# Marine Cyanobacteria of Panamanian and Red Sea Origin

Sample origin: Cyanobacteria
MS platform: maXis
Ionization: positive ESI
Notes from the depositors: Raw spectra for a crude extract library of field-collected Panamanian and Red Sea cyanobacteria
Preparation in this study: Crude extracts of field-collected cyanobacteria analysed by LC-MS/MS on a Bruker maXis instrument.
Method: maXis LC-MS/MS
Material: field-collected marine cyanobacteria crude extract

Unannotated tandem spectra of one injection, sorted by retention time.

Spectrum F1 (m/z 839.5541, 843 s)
[172.110 63]
[174.130 67]
[175.123 155]
[176.125 54]
[178.154 155]
[291.196 101]
[344.910 85]
[493.251 49]
[494.261 89]
[495.272 72]
[497.217 55]
[550.271 49]
[564.245 114]
[566.294 293]
[567.295 999]
[567.405 92]
[568.299 288]
[569.299 56]
[585.447 185]
[596.455 59]
[817.563 92]
[835.612 139]
[836.601 149]
[837.552 134]
[837.829 73]
[839.544 868]

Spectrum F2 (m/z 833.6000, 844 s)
[122.097 41]
[146.117 42]
[172.114 93]
[173.075 24]
[195.097 29]
[270.283 29]
[275.150 24]
[333.202 22]
[348.150 23]
[371.099 24]
[522.302 34]
[566.296 50]
[566.374 22]
[567.295 122]
[577.310 29]
[596.327 26]
[634.349 27]
[789.563 52]
[790.552 30]
[791.575 32]
[815.584 132]
[816.588 88]
[817.608 26]
[823.734 24]
[830.606 63]
[831.426 28]
[831.583 221]
[833.591 999]

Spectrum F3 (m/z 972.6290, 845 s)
[325.889 72]
[351.111 70]
[499.385 65]
[501.226 77]
[503.244 149]
[504.239 74]
[520.250 77]
[538.269 73]
[548.248 70]
[565.254 66]
[575.230 91]
[595.264 74]
[606.248 233]
[607.255 644]
[608.261 265]
[609.257 91]
[610.265 70]
[623.248 74]
[637.265 76]
[640.265 73]
[698.297 66]
[857.565 75]
[884.569 67]
[885.556 580]
[886.563 292]
[887.556 81]
[969.818 79]
[972.622 999]

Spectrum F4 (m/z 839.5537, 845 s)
[146.118 50]
[175.119 89]
[217.113 109]
[274.135 62]
[279.103 67]
[291.197 90]
[479.247 51]
[493.299 55]
[507.288 57]
[523.271 48]
[539.294 86]
[540.424 77]
[551.490 46]
[564.260 56]
[566.289 449]
[567.295 891]
[567.945 109]
[568.301 374]
[569.293 54]
[585.454 78]
[586.457 75]
[835.591 128]
[835.692 77]
[836.601 108]
[837.466 67]
[837.532 56]
[837.644 86]
[839.552 999]

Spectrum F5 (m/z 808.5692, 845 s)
[146.118 999]
[147.121 100]
[148.091 35]
[150.127 56]
[265.132 34]
[761.537 75]
[787.546 38]
[804.604 72]
[805.557 232]
[806.565 170]
[808.581 79]

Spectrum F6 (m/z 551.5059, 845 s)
[122.097 73]
[233.188 78]
[298.339 50]
[305.173 79]
[453.413 72]
[509.384 78]
[510.389 71]
[511.393 131]
[512.400 48]
[514.417 88]
[537.405 58]
[548.447 87]
[548.517 98]
[549.426 145]
[549.528 130]
[551.502 999]

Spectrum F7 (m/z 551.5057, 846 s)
[122.094 60]
[123.096 24]
[128.106 32]
[130.158 31]
[298.347 21]
[455.431 29]
[465.223 21]
[481.290 22]
[482.261 30]
[507.363 29]
[507.405 30]
[509.376 34]
[510.376 27]
[511.401 26]
[513.415 35]
[514.408 35]
[529.399 29]
[531.421 19]
[549.416 31]
[549.512 46]
[551.501 999]

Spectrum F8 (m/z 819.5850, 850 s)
[146.118 19]
[175.119 6]
[226.947 8]
[376.267 6]
[461.295 6]
[479.240 9]
[523.286 8]
[537.248 7]
[549.284 11]
[567.292 13]
[568.299 6]
[569.298 7]
[653.423 6]
[762.988 6]
[775.556 18]
[776.550 14]
[777.561 6]
[791.590 10]
[793.604 6]
[816.445 8]
[816.547 10]
[816.637 7]
[817.441 8]
[817.565 12]
[819.579 999]

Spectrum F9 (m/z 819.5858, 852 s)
[146.117 46]
[195.002 16]
[198.974 32]
[239.245 19]
[265.183 11]
[284.204 11]
[307.224 11]
[309.130 12]
[371.989 16]
[495.273 15]
[509.284 17]
[535.477 16]
[537.239 17]
[551.507 19]
[567.293 18]
[568.302 11]
[758.403 14]
[775.550 15]
[777.539 26]
[791.582 17]
[815.468 14]
[816.552 16]
[817.501 12]
[817.566 11]
[818.008 12]
[819.577 999]

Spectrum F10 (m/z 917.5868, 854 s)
[191.181 82]
[465.248 79]
[477.260 146]
[501.230 79]
[503.250 143]
[521.257 141]
[552.276 166]
[553.274 92]
[564.251 67]
[565.242 274]
[566.243 129]
[579.259 612]
[580.260 237]
[581.272 93]
[606.242 100]
[607.252 208]
[608.261 145]
[609.254 84]
[639.282 511]
[640.276 121]
[641.287 101]
[677.965 154]
[800.573 116]
[857.557 92]
[858.554 104]
[885.551 203]
[886.553 170]
[917.579 999]

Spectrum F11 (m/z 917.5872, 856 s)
[503.238 330]
[521.263 193]
[547.219 95]
[551.269 95]
[565.249 222]
[565.958 137]
[566.235 147]
[578.246 120]
[579.258 413]
[580.264 361]
[581.248 137]
[585.219 103]
[606.243 242]
[607.251 310]
[639.276 349]
[640.279 286]
[641.295 144]
[790.005 151]
[799.559 142]
[800.540 105]
[844.548 169]
[857.552 122]
[858.556 178]
[860.575 95]
[885.538 186]
[886.551 112]
[888.549 144]
[917.577 999]
